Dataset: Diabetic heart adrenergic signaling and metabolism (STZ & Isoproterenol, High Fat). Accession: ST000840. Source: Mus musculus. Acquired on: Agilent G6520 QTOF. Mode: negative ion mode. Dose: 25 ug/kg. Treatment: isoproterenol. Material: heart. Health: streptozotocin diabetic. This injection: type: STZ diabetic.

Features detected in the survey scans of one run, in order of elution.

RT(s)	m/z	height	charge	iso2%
267	761.426	1.0e3	-	-
267	247.048	9.2e2	-	-
267	245.967	9.0e2	-	-
268	317.198	3.1e3	-	-
268	510.273	2.4e3	-	-
268	1037.040	2.0e3	-	-
268	465.131	1.5e3	-	-
268	777.489	1.2e3	-	-
269	406.142	3.7e3	1	-
269	555.135	3.2e3	-	-
269	229.136	1.9e3	-	-
269	600.213	1.6e3	-	-
269	804.496	1.3e3	-	-
269	422.211	1.2e3	-	-
269	233.143	9.9e2	-	-
269	635.191	8.4e2	-	-
270	299.186	2.3e3	-	-
270	168.017	1.5e3	-	-
270	359.208	1.0e3	-	-
271	269.114	3.6e3	-	-
271	145.994	2.1e3	-	-
271	897.597	8.4e2	1	-
272	409.290	2.5e3	1	-
272	309.192	2.1e3	-	-
272	307.071	8.0e2	-	-
273	285.088	2.8e3	-	-
273	157.113	1.5e3	-	-
273	555.319	1.4e3	-	-
273	332.994	9.5e2	-	-
273	943.595	8.3e2	-	-
274	299.244	3.3e3	1	-
274	599.210	2.8e3	-	-
274	145.992	1.9e3	-	-
274	211.159	1.6e3	-	-
274	176.035	1.1e3	-	-
274	554.145	9.3e2	-	-
275	265.160	1.7e3	-	-
275	134.887	1.2e3	-	-
276	341.064	3.0e3	-	-
276	344.118	1.1e3	-	-
276	360.993	8.8e2	-	-
276	601.213	8.5e2	-	-
276	471.063	8.3e2	-	-
277	221.143	3.9e3	1	-
277	484.261	1.1e3	-	-
278	443.114	1.4e3	-	-
278	241.082	1.1e3	-	-
278	555.328	1.1e3	-	-
278	442.120	1.0e3	-	-
278	365.225	8.0e2	-	-
279	340.316	2.3e3	-	-
279	265.164	1.9e3	-	-
279	168.013	1.7e3	-	-
279	93.029	1.6e3	-	-
279	359.103	9.7e2	-	-
279	244.187	9.4e2	-	-
279	913.597	8.3e2	-	-
280	483.257	3.6e3	-	-
281	203.984	1.1e3	-	-
281	602.458	1.1e3	-	-
281	92.922	9.2e2	-	-
281	408.277	8.8e2	-	-
282	343.057	1.2e3	-	-
283	817.506	2.8e3	-	-
283	383.278	1.4e3	-	-
283	172.948	1.3e3	-	-
283	602.464	9.7e2	-	-
283	257.222	9.7e2	-	-
283	365.220	9.4e2	-	-
283	293.002	8.4e2	-	-
284	257.226	1.0e3	-	-
285	407.275	3.5e3	-	-
286	112.979	1.6e3	-	-
286	311.124	1.4e3	-	-
286	288.069	1.3e3	-	-
286	286.087	8.6e2	-	-
287	911.593	4.1e3	1	-
287	165.065	3.3e3	-	-
287	212.060	1.4e3	-	-
287	479.156	1.3e3	-	-
287	342.121	8.2e2	-	-
287	127.007	8.1e2	-	-
288	804.506	1.4e3	-	-
288	442.123	1.3e3	-	-
288	1033.955	1.1e3	-	-
288	824.519	1.1e3	-	-
288	838.517	8.4e2	-	-
289	109.024	1.8e3	-	-
289	361.223	1.0e3	-	-
289	381.113	8.5e2	-	-
289	300.080	8.3e2	-	-
290	269.224	1.2e3	-	-
290	274.098	9.0e2	-	-
291	147.036	2.7e3	-	-
291	343.108	8.5e2	-	-
292	239.291	8.2e2	-	-
292	245.967	7.9e2	-	-
293	311.117	1.2e3	-	-
294	195.128	2.3e3	-	-
294	826.504	8.1e2	-	-
